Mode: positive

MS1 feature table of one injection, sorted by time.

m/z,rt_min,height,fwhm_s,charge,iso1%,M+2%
112.954,6.77,1.1e1,7,-,-,-
139.995,6.77,1.1e1,6,-,-,-
130.012,6.77,1.0e1,9,-,-,-
102.512,6.79,3.0e0,3,-,-,-
195.906,6.79,2.0e0,4,-,-,-
178.999,6.81,2.0e0,3,-,-,-
102.130,6.82,5.1e0,3,-,-,-
149.025,6.82,3.0e0,4,-,-,-
167.992,6.82,3.0e0,4,-,-,-
127.971,6.83,4.1e0,4,-,-,-
114.974,6.84,1.0e1,7,-,-,-
117.962,6.84,6.1e0,3,-,-,-
236.945,6.85,9.1e0,5,-,-,-
144.986,6.85,6.1e0,5,-,-,-
138.988,6.85,3.2e0,4,-,-,-
100.508,6.87,1.6e1,10,-,-,-
147.966,6.87,5.1e0,3,-,-,-
111.984,6.87,1.6e1,7,-,-,-
241.886,6.87,1.2e1,6,-,-,-
126.963,6.87,7.2e0,3,-,-,-
1123.567,6.87,2.0e0,4,-,-,-
253.920,6.88,3.0e0,8,-,-,-
159.965,6.89,1.6e1,5,-,-,-
145.933,6.89,1.2e1,3,-,-,-
112.523,6.91,6.1e0,8,-,-,-
111.519,6.92,9.1e0,9,-,-,-
108.969,6.93,3.0e0,3,-,-,-
100.011,6.94,3.0e0,3,-,-,-
199.992,6.95,6.1e0,5,-,-,-
147.967,6.95,3.0e0,4,-,-,-
170.967,6.95,3.0e0,6,-,-,-
169.981,6.96,2.2e1,10,-,-,-
599.312,6.97,2.3e1,3,-,-,-
130.007,6.97,1.3e1,5,-,-,-
241.895,6.97,1.2e1,4,-,-,-
102.013,6.97,7.8e0,6,-,-,-
101.069,6.97,3.0e0,5,-,-,-
102.511,6.98,2.0e0,6,-,-,-
154.992,6.98,1.3e1,4,-,-,-
110.019,6.99,2.3e1,18,-,-,-
